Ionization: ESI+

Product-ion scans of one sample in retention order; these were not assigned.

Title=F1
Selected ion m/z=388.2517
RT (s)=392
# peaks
89.059 0.11
133.087 0.17
134.094 0.04
177.113 0.08
371.229 1.00
372.235 0.12
373.230 0.05
388.251 0.12
$$$$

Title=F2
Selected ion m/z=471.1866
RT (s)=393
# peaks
135.000 0.06
172.032 0.07
185.039 0.06
193.038 0.04
203.070 0.04
219.019 0.05
219.061 0.05
225.111 0.04
232.070 0.07
234.086 0.11
234.127 0.05
239.135 0.04
241.073 0.05
257.076 0.04
259.071 0.04
283.106 0.05
285.104 0.04
302.135 0.05
329.195 0.05
351.066 0.05
391.957 0.04
420.044 0.04
439.120 0.04
441.166 0.05
469.169 0.34
471.181 1.00
$$$$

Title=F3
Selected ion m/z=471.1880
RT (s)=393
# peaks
99.079 0.16
113.017 0.10
168.033 0.11
185.042 0.29
203.040 0.09
210.015 0.08
218.055 0.11
225.073 0.12
229.014 0.09
234.090 0.19
235.092 0.11
236.086 0.09
239.004 0.08
251.096 0.13
259.080 0.20
267.169 0.12
279.090 0.08
292.067 0.09
307.116 0.14
307.994 0.13
317.051 0.08
355.147 0.16
356.219 0.09
367.058 0.12
372.060 0.12
383.020 0.08
412.979 0.10
415.944 0.10
424.994 0.09
440.168 0.08
453.200 0.10
460.321 0.07
469.131 0.13
469.171 1.00
$$$$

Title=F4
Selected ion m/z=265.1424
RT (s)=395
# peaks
146.038 0.16
150.054 0.11
159.007 0.12
165.010 0.13
171.990 0.14
183.028 0.14
189.010 0.16
190.102 0.13
193.063 0.11
195.023 0.22
201.030 0.14
201.134 0.11
213.025 0.12
219.020 0.15
223.013 0.22
225.061 0.15
228.018 0.16
230.150 0.14
230.935 0.11
231.122 0.25
244.080 0.21
248.109 0.14
248.169 0.13
249.168 0.20
253.091 0.31
263.120 0.16
265.142 1.00
$$$$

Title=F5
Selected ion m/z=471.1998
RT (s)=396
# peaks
112.014 0.14
149.007 0.14
150.066 0.17
154.918 0.18
176.112 0.18
185.040 0.22
197.068 0.16
203.103 0.13
210.958 0.14
217.049 0.21
224.987 0.18
232.070 0.29
234.086 0.22
239.139 0.15
240.141 0.15
244.069 0.14
253.138 0.22
259.077 0.42
267.165 0.18
299.961 0.22
304.104 0.16
309.134 0.18
311.004 0.25
326.087 0.12
329.139 0.21
348.110 0.23
369.297 0.18
376.905 0.13
396.133 0.15
401.121 0.18
426.222 0.15
438.143 0.14
438.170 0.16
440.177 0.17
469.165 1.00
$$$$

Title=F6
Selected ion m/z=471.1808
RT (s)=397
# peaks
123.080 0.03
179.039 0.04
185.043 0.04
188.053 0.05
192.102 0.04
205.019 0.04
207.024 0.06
214.113 0.03
232.074 0.05
234.086 0.08
238.979 0.04
244.959 0.04
252.097 0.03
255.117 0.04
259.078 0.09
267.155 0.08
271.097 0.05
283.167 0.05
294.214 0.04
301.039 0.05
306.034 0.04
324.106 0.03
327.122 0.06
344.082 0.06
359.070 0.04
361.162 0.03
376.967 0.03
381.066 0.03
381.188 0.03
383.101 0.03
413.029 0.05
440.171 0.06
469.092 0.05
469.167 0.22
469.216 0.05
471.183 1.00
$$$$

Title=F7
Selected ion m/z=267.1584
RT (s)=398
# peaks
79.054 0.05
86.098 0.10
93.051 0.09
123.078 0.04
133.114 0.07
150.100 0.08
172.988 0.06
176.066 0.06
193.169 0.08
235.136 0.06
246.077 0.07
249.142 0.11
250.148 0.08
267.155 1.00
$$$$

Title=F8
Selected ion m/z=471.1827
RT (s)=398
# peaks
85.063 0.03
156.041 0.04
158.025 0.05
201.041 0.04
203.051 0.04
211.931 0.04
220.074 0.03
234.089 0.07
235.065 0.04
244.919 0.05
261.114 0.03
267.157 0.09
273.073 0.05
277.114 0.08
292.978 0.03
294.079 0.06
313.062 0.03
319.653 0.03
324.990 0.04
326.960 0.04
396.177 0.04
411.209 0.05
425.180 0.03
426.849 0.04
438.158 0.04
440.169 0.03
441.158 0.04
452.763 0.05
459.756 0.05
469.169 0.24
469.247 0.05
471.183 1.00
$$$$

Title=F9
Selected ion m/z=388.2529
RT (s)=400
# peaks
89.058 0.27
133.085 0.20
177.109 0.09
327.193 0.05
371.229 1.00
372.235 0.17
388.253 0.20
$$$$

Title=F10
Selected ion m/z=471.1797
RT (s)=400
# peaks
97.030 0.22
115.066 0.28
141.053 0.42
154.061 0.15
185.045 0.32
201.037 0.20
234.087 1.00
246.147 0.20
259.084 0.33
268.159 0.22
279.997 0.33
284.011 0.22
289.020 0.28
300.081 0.25
305.999 0.22
307.100 0.21
317.091 0.19
327.038 0.22
353.269 0.19
360.154 0.34
367.125 0.22
380.154 0.20
396.161 0.18
398.039 0.24
413.143 0.17
440.172 0.18
452.038 0.27
468.203 0.17
469.163 0.74
469.207 0.43
469.319 0.15
$$$$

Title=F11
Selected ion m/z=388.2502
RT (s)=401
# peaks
89.060 0.18
133.086 0.20
177.113 0.12
371.227 1.00
372.231 0.13
388.250 0.08
$$$$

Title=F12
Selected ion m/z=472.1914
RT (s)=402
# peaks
97.026 0.17
113.026 0.33
156.034 0.45
156.948 0.18
157.048 0.27
165.075 0.22
182.122 0.23
185.044 0.20
189.040 0.21
234.085 0.29
235.011 0.24
242.042 0.23
267.028 0.28
267.090 0.17
267.112 0.35
267.162 0.25
268.155 0.27
308.133 0.17
333.025 0.23
343.107 0.21
394.124 0.22
419.047 0.25
423.167 0.20
434.108 0.28
447.057 0.28
470.101 0.22
470.158 0.18
470.239 0.25
470.372 0.18
472.188 1.00
$$$$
